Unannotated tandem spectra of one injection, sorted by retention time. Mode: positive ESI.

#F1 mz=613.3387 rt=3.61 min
(175.093 235)
(182.115 191)
(214.130 191)
(255.231 318)
(332.913 165)
(364.041 248)
(376.928 216)
(386.114 242)
(387.229 191)
(430.527 248)
(443.726 134)
(504.063 210)
(571.743 286)
(593.292 248)
(597.298 102)
(611.276 267)
(611.753 108)
(613.339 999)

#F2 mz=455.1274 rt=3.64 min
(155.918 260)
(175.001 278)
(195.090 266)
(199.115 272)
(209.922 236)
(227.070 254)
(261.025 260)
(264.940 266)
(272.115 290)
(277.038 999)
(278.032 491)
(279.040 828)
(287.036 674)
(288.035 343)
(289.040 325)
(300.893 272)
(316.124 355)
(357.211 230)

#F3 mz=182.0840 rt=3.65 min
(96.936 295)
(97.968 223)
(113.039 446)
(115.052 259)
(119.960 216)
(128.049 402)
(130.071 244)
(138.952 288)
(140.043 460)
(146.056 187)
(154.063 999)
(155.079 381)
(156.956 266)
(180.074 223)
(182.085 791)

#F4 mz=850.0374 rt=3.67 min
(189.004 465)
(225.929 388)
(245.940 362)
(256.960 336)
(319.185 370)
(347.973 301)
(371.449 336)
(388.064 327)
(399.105 388)
(456.094 646)
(477.165 327)
(568.953 310)
(600.766 319)
(604.817 353)
(685.528 370)
(808.004 999)
(808.126 456)
(810.006 319)

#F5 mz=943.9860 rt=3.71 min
(107.968 395)
(175.096 583)
(178.943 375)
(355.201 323)
(361.028 385)
(375.962 520)
(392.894 364)
(399.104 427)
(442.783 312)
(443.889 375)
(450.759 416)
(529.077 302)
(551.803 375)
(613.739 354)
(648.835 448)
(678.107 364)
(892.789 333)
(943.986 999)

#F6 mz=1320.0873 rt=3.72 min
(99.958 63)
(197.073 105)
(314.904 61)
(361.107 79)
(399.106 999)
(400.107 162)
(400.230 90)
(401.118 108)
(498.884 72)
(658.662 85)
(685.627 74)
(767.362 63)
(783.891 65)
(797.558 76)
(940.645 92)
(988.966 112)
(1137.009 70)
(1188.744 67)

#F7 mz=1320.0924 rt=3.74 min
(231.140 87)
(239.053 96)
(315.197 123)
(358.114 84)
(399.052 114)
(399.102 999)
(400.107 193)
(441.147 96)
(475.874 90)
(512.625 202)
(606.894 117)
(731.200 120)
(829.889 111)
(843.626 90)
(910.803 90)
(970.979 108)
(1027.400 138)
(1152.956 90)

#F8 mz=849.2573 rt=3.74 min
(161.990 495)
(201.018 366)
(244.995 445)
(257.944 406)
(277.855 406)
(391.085 376)
(416.815 396)
(451.956 455)
(455.852 366)
(456.103 999)
(457.101 386)
(458.098 781)
(459.100 603)
(502.853 406)
(543.995 406)
(563.969 465)
(642.784 396)
(807.991 890)

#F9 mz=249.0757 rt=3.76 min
(98.975 387)
(105.034 999)
(109.028 379)
(110.975 314)
(117.870 292)
(123.044 365)
(124.944 197)
(124.993 314)
(128.986 372)
(136.928 335)
(145.100 299)
(160.986 306)
(178.989 284)
(181.061 182)
(201.010 350)
(203.998 387)
(230.176 277)
(237.026 306)

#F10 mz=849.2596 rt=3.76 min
(147.005 209)
(152.844 243)
(174.988 195)
(319.139 200)
(326.139 205)
(336.113 243)
(348.047 238)
(360.057 209)
(367.078 243)
(456.102 999)
(456.161 276)
(457.123 333)
(458.097 580)
(583.953 209)
(666.948 219)
(807.995 252)
(809.000 195)
(810.006 243)

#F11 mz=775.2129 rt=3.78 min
(123.934 343)
(268.089 373)
(287.965 394)
(347.984 313)
(367.207 434)
(397.853 343)
(399.104 999)
(401.107 333)
(406.799 464)
(414.827 323)
(427.303 363)
(433.066 424)
(436.835 353)
(480.973 333)
(534.088 323)
(561.963 323)
(573.129 404)
(693.978 404)

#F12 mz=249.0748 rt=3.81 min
(105.032 460)
(107.064 440)
(110.974 999)
(128.983 529)
(134.106 340)
(141.062 589)
(153.931 340)
(173.047 390)
(174.023 390)
(174.201 350)
(176.984 460)
(196.096 370)
(197.008 360)
(201.005 470)
(204.880 400)
(208.126 380)
(209.026 400)
(219.022 410)

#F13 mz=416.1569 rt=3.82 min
(147.019 183)
(149.104 233)
(215.086 244)
(243.111 183)
(245.060 89)
(255.119 89)
(281.095 183)
(295.077 205)
(295.210 216)
(298.004 305)
(303.138 100)
(334.862 161)
(358.099 239)
(383.392 178)
(400.083 172)
(414.332 128)
(416.156 999)

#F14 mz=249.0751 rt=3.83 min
(97.031 559)
(98.979 806)
(109.025 522)
(110.969 293)
(128.990 422)
(130.991 486)
(146.990 678)
(147.043 348)
(152.988 458)
(160.989 385)
(175.984 412)
(185.014 522)
(190.051 477)
(201.009 999)
(204.009 321)
(214.054 394)
(215.010 376)
(237.031 367)

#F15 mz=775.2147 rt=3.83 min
(225.929 198)
(269.044 203)
(314.943 153)
(324.914 143)
(377.956 193)
(380.860 188)
(399.104 999)
(414.186 183)
(415.062 173)
(416.161 188)
(417.148 223)
(433.066 203)
(454.838 163)
(493.484 213)
(544.209 193)
(562.722 143)
(634.988 163)
(693.996 178)

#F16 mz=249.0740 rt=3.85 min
(98.977 423)
(105.033 999)
(109.028 381)
(110.975 364)
(115.052 466)
(120.981 364)
(124.987 381)
(136.993 440)
(147.048 415)
(151.976 517)
(152.981 711)
(160.040 406)
(161.009 449)
(169.941 398)
(178.998 635)
(198.989 372)
(201.032 432)
(219.013 390)

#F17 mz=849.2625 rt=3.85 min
(107.964 83)
(340.003 99)
(377.129 81)
(382.836 85)
(389.061 72)
(416.434 79)
(444.959 81)
(456.102 999)
(457.102 289)
(458.101 346)
(459.101 133)
(460.082 83)
(515.834 69)
(623.948 87)
(634.593 90)
(655.979 69)
(676.009 83)
(808.007 191)

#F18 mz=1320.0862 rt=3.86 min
(187.202 114)
(205.870 116)
(207.825 90)
(289.067 116)
(399.107 999)
(399.196 107)
(400.110 356)
(400.158 133)
(401.119 85)
(547.334 95)
(549.814 95)
(756.085 104)
(837.078 124)
(884.045 85)
(929.926 141)
(945.002 97)
(1124.281 85)
(1244.830 102)

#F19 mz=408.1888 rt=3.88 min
(132.080 210)
(133.057 220)
(137.098 184)
(148.076 230)
(153.043 179)
(155.099 164)
(191.116 451)
(192.771 169)
(206.896 277)
(222.089 195)
(225.956 261)
(226.947 271)
(232.095 236)
(245.134 789)
(273.129 999)
(307.067 210)
(341.247 205)
(347.179 200)

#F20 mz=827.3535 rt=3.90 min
(236.182 97)
(310.863 84)
(312.356 107)
(320.973 127)
(360.994 82)
(389.320 110)
(409.465 107)
(433.004 87)
(434.127 84)
(434.185 999)
(434.708 82)
(435.023 112)
(435.187 484)
(436.188 125)
(439.794 94)
(456.878 94)
(504.028 130)
(624.853 110)

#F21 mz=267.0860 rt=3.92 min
(98.033 155)
(99.003 176)
(105.034 999)
(106.036 266)
(123.043 141)
(123.065 138)
(144.035 153)
(147.043 117)
(152.050 120)
(152.986 138)
(160.011 155)
(160.986 144)
(165.052 144)
(169.021 114)
(179.010 138)
(199.078 120)
(235.094 141)
(239.872 144)

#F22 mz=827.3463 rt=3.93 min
(205.011 57)
(235.008 52)
(296.014 47)
(304.158 46)
(309.373 50)
(318.361 49)
(320.014 72)
(362.364 49)
(397.170 52)
(415.102 49)
(416.164 212)
(418.167 54)
(431.031 49)
(434.077 53)
(434.187 999)
(435.187 310)
(436.189 66)
(494.559 69)

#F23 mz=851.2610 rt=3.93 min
(105.037 129)
(215.022 124)
(321.012 134)
(341.057 146)
(356.921 136)
(362.910 131)
(416.176 126)
(434.184 438)
(435.192 588)
(436.190 455)
(437.182 166)
(456.097 999)
(457.102 203)
(458.090 465)
(459.079 245)
(477.430 134)
(478.064 260)
(682.041 151)

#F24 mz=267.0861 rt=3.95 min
(101.057 241)
(103.056 430)
(104.972 183)
(105.033 999)
(106.041 174)
(120.950 222)
(123.038 183)
(143.007 299)
(160.988 135)
(167.037 145)
(178.082 217)
(180.029 145)
(182.994 203)
(198.963 174)
(207.968 222)
(219.042 193)
(226.085 299)
(261.051 169)

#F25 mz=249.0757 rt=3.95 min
(98.976 487)
(103.053 289)
(105.034 999)
(106.036 284)
(109.025 254)
(110.973 385)
(112.997 238)
(134.971 279)
(144.994 228)
(160.998 492)
(161.016 314)
(164.985 264)
(170.067 228)
(179.011 380)
(184.976 233)
(201.009 446)
(203.935 238)
(246.012 330)

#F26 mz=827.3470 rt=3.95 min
(154.059 50)
(372.743 50)
(373.935 52)
(412.201 78)
(416.160 210)
(417.166 63)
(427.682 49)
(433.973 53)
(434.007 55)
(434.185 999)
(434.258 69)
(435.192 222)
(436.190 103)
(437.197 59)
(446.859 52)
(483.232 55)
(609.053 58)
(746.075 71)

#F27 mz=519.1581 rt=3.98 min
(156.136 457)
(156.948 333)
(158.964 495)
(227.938 352)
(238.948 352)
(272.040 409)
(313.380 447)
(317.133 323)
(330.973 514)
(339.981 447)
(369.013 352)
(370.981 400)
(394.098 314)
(424.998 361)
(434.187 676)
(435.166 314)
(435.193 999)
(454.069 342)

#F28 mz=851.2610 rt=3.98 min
(307.827 90)
(335.300 90)
(370.115 89)
(384.247 89)
(390.053 85)
(416.151 165)
(434.186 341)
(435.189 500)
(436.188 259)
(437.194 130)
(450.159 124)
(456.099 999)
(457.104 316)
(457.469 90)
(458.099 729)
(459.101 241)
(807.989 169)
(848.385 83)

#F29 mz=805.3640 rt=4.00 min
(105.098 79)
(189.930 45)
(193.161 50)
(227.067 66)
(228.804 47)
(259.901 50)
(268.098 62)
(273.129 52)
(326.139 612)
(327.143 105)
(328.139 58)
(394.175 516)
(395.183 135)
(396.181 64)
(416.158 999)
(416.462 45)
(417.156 239)
(434.186 54)

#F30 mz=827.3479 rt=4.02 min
(191.116 57)
(192.117 25)
(223.092 25)
(273.093 25)
(273.122 114)
(274.127 75)
(381.439 26)
(387.747 29)
(400.732 26)
(403.878 31)
(412.205 87)
(413.203 32)
(416.162 77)
(419.241 29)
(434.185 999)
(435.189 222)
(436.188 78)
(693.027 27)

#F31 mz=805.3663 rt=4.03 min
(124.118 158)
(227.070 168)
(237.756 181)
(241.085 168)
(270.077 165)
(312.067 168)
(326.139 999)
(326.272 181)
(326.819 162)
(327.139 244)
(394.175 976)
(395.182 455)
(412.208 168)
(434.188 224)
(435.202 303)
(451.161 175)
(632.048 162)
(667.318 162)

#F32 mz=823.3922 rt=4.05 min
(96.008 138)
(180.095 110)
(191.115 98)
(222.095 108)
(245.131 152)
(272.884 98)
(273.123 239)
(274.148 190)
(318.801 98)
(394.197 117)
(412.207 438)
(424.806 124)
(434.113 101)
(434.187 999)
(435.186 145)
(455.160 94)
(478.928 110)
(810.850 103)

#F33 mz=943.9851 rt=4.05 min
(359.136 312)
(382.174 358)
(434.190 999)
(435.164 348)
(436.195 467)
(437.085 339)
(450.150 394)
(468.048 367)
(470.830 440)
(484.121 339)
(498.160 403)
(499.138 302)
(572.138 358)
(573.882 376)
(744.885 449)
(768.675 293)
(776.342 302)
(943.990 550)

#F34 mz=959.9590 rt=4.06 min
(352.920 420)
(372.055 328)
(425.154 267)
(434.182 999)
(435.189 564)
(435.197 252)
(453.073 336)
(453.183 290)
(454.171 336)
(458.453 305)
(462.857 252)
(548.120 305)
(555.043 275)
(563.185 359)
(603.207 282)
(703.708 259)
(726.015 267)
(773.969 275)

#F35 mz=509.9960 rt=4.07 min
(132.080 236)
(159.087 781)
(244.992 581)
(267.208 91)
(277.135 272)
(281.189 726)
(283.078 690)
(333.055 890)
(337.973 999)
(344.417 726)
(397.785 636)
(450.087 618)
(451.165 363)
(499.293 781)
(508.272 418)

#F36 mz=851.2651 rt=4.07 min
(132.988 266)
(147.834 191)
(199.005 221)
(259.096 196)
(344.174 221)
(435.186 447)
(435.405 186)
(456.099 181)
(458.108 181)
(459.090 176)
(460.808 191)
(533.040 241)
(568.098 276)
(586.022 186)
(616.023 236)
(779.722 171)
(807.996 999)
(808.986 191)

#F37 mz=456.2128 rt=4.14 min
(101.061 98)
(141.884 174)
(206.087 124)
(221.888 143)
(227.073 999)
(228.074 193)
(241.083 291)
(268.094 198)
(269.082 304)
(277.066 98)
(288.897 111)
(291.145 103)
(302.903 116)
(304.901 153)
(326.142 621)
(327.143 116)
(333.051 95)
(413.275 111)

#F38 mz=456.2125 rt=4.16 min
(158.954 106)
(160.991 101)
(197.973 95)
(227.069 999)
(241.092 135)
(242.092 145)
(243.903 103)
(259.907 97)
(268.097 285)
(269.083 308)
(270.083 180)
(273.114 89)
(325.295 95)
(326.031 103)
(326.140 732)
(327.149 106)
(372.086 89)
(372.920 99)

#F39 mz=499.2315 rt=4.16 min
(130.061 361)
(132.080 999)
(148.037 468)
(157.085 436)
(158.097 393)
(191.084 404)
(199.084 489)
(227.070 510)
(228.988 425)
(268.098 425)
(278.864 521)
(318.091 425)
(321.922 553)
(365.162 425)
(370.092 383)
(404.314 446)
(433.070 383)
(435.168 468)

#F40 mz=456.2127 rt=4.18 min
(107.035 315)
(150.103 385)
(175.080 330)
(177.058 260)
(178.981 338)
(199.064 393)
(208.023 260)
(224.910 291)
(226.977 464)
(227.070 425)
(241.072 346)
(267.958 299)
(268.092 346)
(269.075 543)
(276.999 268)
(290.103 322)
(326.132 999)
(333.058 338)

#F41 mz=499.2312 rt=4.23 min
(115.151 164)
(117.888 175)
(130.065 222)
(131.071 250)
(132.053 140)
(132.080 999)
(146.062 284)
(157.077 178)
(158.067 161)
(158.101 161)
(160.078 161)
(174.057 318)
(184.154 147)
(191.077 181)
(202.055 171)
(203.123 133)
(311.014 137)
(335.081 209)

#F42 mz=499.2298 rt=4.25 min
(130.065 237)
(132.081 999)
(133.080 356)
(136.079 300)
(160.079 300)
(161.082 343)
(203.125 368)
(204.125 275)
(225.083 343)
(239.064 237)
(257.142 256)
(261.051 231)
(267.076 312)
(275.095 237)
(292.096 244)
(305.127 225)
(375.056 331)
(479.015 319)

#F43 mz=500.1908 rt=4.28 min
(123.120 513)
(130.066 423)
(131.939 351)
(132.082 999)
(169.070 495)
(200.082 387)
(203.117 360)
(224.883 378)
(240.067 306)
(249.065 324)
(266.124 711)
(291.087 324)
(310.024 333)
(351.154 405)
(376.159 324)
(397.079 324)
(412.984 288)
(468.289 468)

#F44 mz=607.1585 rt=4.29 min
(105.031 266)
(119.057 144)
(146.064 131)
(200.953 160)
(221.008 135)
(229.826 131)
(255.180 131)
(278.050 144)
(279.989 163)
(296.107 150)
(311.019 176)
(315.045 144)
(317.090 999)
(325.072 147)
(335.102 144)
(364.029 141)
(387.460 131)
(411.069 128)

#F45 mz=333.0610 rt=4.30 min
(118.061 405)
(128.056 360)
(146.060 999)
(197.009 459)
(205.062 396)
(218.009 414)
(245.082 477)
(258.267 405)
(282.033 378)
(283.034 891)
(288.035 387)
(288.123 423)
(299.001 378)
(299.992 522)
(300.048 387)
(307.053 378)
(324.011 441)
(331.049 396)

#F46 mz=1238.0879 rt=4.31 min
(255.164 250)
(285.797 328)
(317.092 999)
(318.093 339)
(319.107 233)
(335.059 239)
(335.103 222)
(383.241 278)
(508.533 216)
(545.008 255)
(548.046 244)
(615.950 266)
(647.100 394)
(671.963 250)
(688.616 255)
(903.945 239)
(943.987 350)
(1185.199 228)

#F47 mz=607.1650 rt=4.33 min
(116.047 325)
(287.175 317)
(290.093 317)
(296.059 333)
(313.089 463)
(315.084 617)
(317.084 999)
(369.369 309)
(392.137 406)
(410.843 430)
(455.084 422)
(458.091 317)
(461.928 349)
(462.001 374)
(498.095 366)
(541.107 731)
(545.115 455)
(587.116 349)

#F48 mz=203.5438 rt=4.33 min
(103.054 475)
(114.043 534)
(130.039 415)
(133.057 425)
(136.002 583)
(138.046 524)
(139.054 425)
(139.074 445)
(140.005 534)
(142.014 999)
(146.012 574)
(147.027 534)
(155.012 603)
(155.054 524)
(164.053 583)
(168.060 504)
(171.045 544)
(183.035 445)

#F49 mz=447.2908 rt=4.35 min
(107.075 206)
(122.087 221)
(149.071 242)
(161.094 237)
(182.053 232)
(240.088 206)
(252.121 211)
(265.063 221)
(269.084 263)
(305.058 206)
(324.068 216)
(333.062 268)
(336.055 237)
(410.852 227)
(417.133 196)
(417.803 201)
(426.111 216)
(447.295 999)

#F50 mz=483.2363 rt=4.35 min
(130.063 383)
(132.046 433)
(132.082 366)
(133.085 391)
(134.090 458)
(138.102 441)
(140.073 400)
(158.056 458)
(175.084 999)
(176.098 375)
(197.073 391)
(312.036 450)
(334.164 425)
(334.881 458)
(348.920 441)
(353.025 608)
(358.401 383)
(422.458 400)

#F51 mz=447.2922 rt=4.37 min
(145.016 189)
(150.073 311)
(177.055 311)
(193.061 299)
(227.082 213)
(273.075 177)
(285.010 183)
(292.886 195)
(295.326 140)
(324.143 189)
(342.109 225)
(346.997 274)
(359.147 231)
(362.323 134)
(399.096 231)
(417.157 225)
(445.278 213)
(447.297 999)

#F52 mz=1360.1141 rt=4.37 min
(308.233 65)
(362.023 69)
(398.182 65)
(439.124 999)
(440.132 149)
(441.140 102)
(457.140 249)
(458.135 134)
(469.169 73)
(524.105 71)
(663.637 76)
(794.284 69)
(812.608 74)
(1030.101 65)
(1069.813 65)
(1077.816 85)
(1141.631 109)
(1293.661 65)

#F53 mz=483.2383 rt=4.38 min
(111.975 296)
(117.056 481)
(130.066 679)
(131.070 321)
(132.082 999)
(133.087 629)
(157.074 518)
(159.093 290)
(160.103 314)
(175.087 647)
(187.091 284)
(189.015 290)
(193.136 284)
(243.098 314)
(246.071 395)
(295.990 358)
(306.163 296)
(347.041 321)

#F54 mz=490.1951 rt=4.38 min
(130.064 391)
(132.080 999)
(134.041 433)
(150.928 402)
(178.164 216)
(205.093 577)
(271.125 371)
(305.013 258)
(341.940 330)
(345.205 402)
(351.042 309)
(353.025 288)
(365.040 227)
(377.036 371)
(392.835 402)
(415.031 51)
(421.861 628)
(479.093 536)

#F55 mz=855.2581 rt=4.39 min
(439.127 999)
(440.130 262)
(441.134 72)
(442.140 21)
(457.135 204)
(458.140 95)
(459.141 22)

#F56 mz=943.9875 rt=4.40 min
(107.960 566)
(217.043 455)
(343.310 433)
(378.843 500)
(385.457 611)
(385.950 566)
(386.169 488)
(393.877 488)
(424.896 577)
(439.125 999)
(441.147 588)
(457.119 455)
(489.082 555)
(524.074 477)
(528.194 522)
(595.451 511)
(692.057 466)
(771.994 433)

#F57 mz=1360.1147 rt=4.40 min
(132.988 166)
(310.049 151)
(439.126 893)
(439.181 178)
(439.430 144)
(440.134 999)
(441.138 348)
(443.139 136)
(457.142 220)
(458.151 148)
(524.111 363)
(751.047 136)
(774.911 220)
(824.189 151)
(884.951 136)
(903.119 136)
(912.149 144)
(1049.657 140)

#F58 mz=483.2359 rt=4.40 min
(107.058 225)
(130.066 396)
(131.078 313)
(132.050 236)
(132.080 999)
(135.078 260)
(157.080 290)
(158.077 260)
(159.062 325)
(159.090 236)
(176.095 242)
(179.090 225)
(231.095 278)
(281.082 230)
(289.131 301)
(377.983 301)
(417.151 272)
(421.105 278)

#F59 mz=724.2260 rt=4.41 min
(141.083 132)
(156.950 166)
(189.050 139)
(235.870 153)
(253.054 163)
(262.019 139)
(305.249 163)
(306.206 166)
(308.088 999)
(309.087 448)
(311.084 128)
(313.183 146)
(342.838 132)
(439.099 160)
(439.140 246)
(445.064 153)
(473.083 132)
(529.210 135)

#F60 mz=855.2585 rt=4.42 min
(171.054 31)
(439.128 999)
(440.132 257)
(441.137 64)
(457.137 174)
(458.141 38)

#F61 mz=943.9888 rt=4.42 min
(107.968 506)
(141.008 324)
(424.724 331)
(432.871 373)
(433.091 289)
(439.134 999)
(454.231 281)
(464.057 295)
(495.046 310)
(524.110 253)
(526.104 281)
(529.320 274)
(544.158 260)
(636.836 253)
(749.025 324)
(854.128 345)
(855.490 253)
(910.966 310)

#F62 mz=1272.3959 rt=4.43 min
(107.962 121)
(371.323 93)
(386.153 88)
(429.177 131)
(437.389 80)
(439.124 999)
(439.310 82)
(440.131 413)
(441.155 95)
(457.137 327)
(458.148 116)
(574.807 114)
(592.085 95)
(660.968 95)
(789.770 88)
(889.130 80)
(986.621 99)
(1242.949 118)

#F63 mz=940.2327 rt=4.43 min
(238.869 253)
(316.659 229)
(341.193 229)
(357.143 253)
(401.075 253)
(424.473 241)
(439.129 999)
(450.198 301)
(457.150 247)
(499.102 313)
(502.581 235)
(521.750 253)
(524.100 229)
(536.875 253)
(543.035 259)
(574.955 241)
(617.720 247)
(704.169 289)

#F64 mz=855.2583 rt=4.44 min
(401.402 120)
(434.189 112)
(436.178 157)
(439.122 999)
(440.133 632)
(441.122 137)
(446.127 151)
(454.931 104)
(457.139 235)
(458.135 123)
(459.131 109)
(474.114 109)
(495.095 104)
(525.125 101)
(608.784 109)
(611.611 104)
(648.886 106)
(801.041 115)

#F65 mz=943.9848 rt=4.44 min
(107.966 795)
(131.067 836)
(132.985 938)
(255.189 734)
(259.035 836)
(282.951 897)
(367.287 999)
(403.854 755)
(440.002 693)
(440.119 673)
(457.146 958)
(525.093 693)
(551.140 713)
(591.814 795)
(612.916 795)
(656.202 836)
(813.925 816)
(880.114 693)

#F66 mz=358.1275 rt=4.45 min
(103.948 49)
(149.070 514)
(171.078 554)
(199.078 336)
(201.795 415)
(227.072 999)
(228.076 376)
(230.152 139)
(233.120 129)
(241.077 554)
(242.085 406)
(258.881 326)
(270.094 445)
(312.008 396)
(313.039 317)
(315.014 326)
(341.046 208)

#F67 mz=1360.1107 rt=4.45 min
(226.743 97)
(359.691 92)
(402.104 124)
(438.905 97)
(439.129 999)
(440.132 723)
(441.143 97)
(442.142 108)
(457.140 408)
(524.108 129)
(753.771 103)
(886.201 92)
(969.752 118)
(977.925 113)
(1001.978 92)
(1032.076 113)
(1087.849 113)
(1293.604 97)

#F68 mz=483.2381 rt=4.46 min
(103.056 350)
(112.902 314)
(115.054 285)
(117.061 364)
(128.112 328)
(130.066 878)
(132.039 364)
(132.082 999)
(133.085 321)
(157.075 699)
(158.061 642)
(162.906 371)
(175.087 507)
(176.088 549)
(230.950 321)
(289.142 350)
(386.286 350)
(389.127 321)

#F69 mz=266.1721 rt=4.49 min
(100.991 500)
(116.049 488)
(129.031 466)
(134.095 999)
(135.096 599)
(139.006 444)
(147.100 400)
(158.092 444)
(165.177 500)
(224.883 433)
(235.106 533)
(236.142 411)
(238.942 189)
(264.169 422)

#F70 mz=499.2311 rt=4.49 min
(113.873 389)
(115.054 275)
(120.043 297)
(122.879 496)
(130.067 999)
(140.139 343)
(144.080 328)
(215.086 404)
(227.130 305)
(266.179 404)
(278.143 328)
(291.015 305)
(299.211 343)
(354.699 343)
(377.063 366)
(414.660 336)
(450.142 305)
(493.276 313)

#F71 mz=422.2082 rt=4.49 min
(115.057 165)
(119.034 138)
(132.081 999)
(133.085 173)
(144.082 354)
(145.081 177)
(152.106 185)
(154.057 142)
(155.096 197)
(171.090 338)
(172.100 145)
(215.083 189)
(222.929 181)
(276.983 205)
(362.125 189)
(363.172 169)
(396.218 153)
(419.153 185)

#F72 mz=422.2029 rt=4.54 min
(114.083 398)
(115.074 304)
(128.060 362)
(130.066 615)
(132.081 999)
(133.086 355)
(142.066 405)
(144.078 297)
(154.067 355)
(169.080 304)
(199.095 304)
(227.087 348)
(257.101 398)
(275.012 333)
(311.129 333)
(341.126 319)
(341.160 326)
(361.142 304)

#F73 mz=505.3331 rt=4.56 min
(132.078 116)
(161.074 171)
(163.944 110)
(184.078 113)
(187.083 127)
(195.083 96)
(276.917 107)
(303.121 116)
(310.186 110)
(328.112 110)
(347.168 146)
(370.840 124)
(372.225 110)
(389.069 121)
(404.879 124)
(461.963 110)
(489.403 110)
(505.335 999)

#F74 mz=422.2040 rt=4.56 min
(115.063 132)
(117.053 140)
(129.935 138)
(130.065 482)
(131.071 132)
(132.082 999)
(133.085 212)
(144.081 204)
(145.082 130)
(157.070 138)
(160.079 135)
(171.091 191)
(217.089 151)
(262.123 140)
(297.184 146)
(299.153 201)
(333.197 146)
(342.039 135)

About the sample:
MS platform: maXis
Preparation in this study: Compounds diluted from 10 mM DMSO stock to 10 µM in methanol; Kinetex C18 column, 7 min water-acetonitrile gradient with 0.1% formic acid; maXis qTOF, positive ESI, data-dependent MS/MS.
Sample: run type: standard; method: Bruker maXis qTOF, positive ESI, C18 reversed phase LC-MS/MS; material: natural product library compound MLS000728598
Project: NIH Natural Products Library
Repository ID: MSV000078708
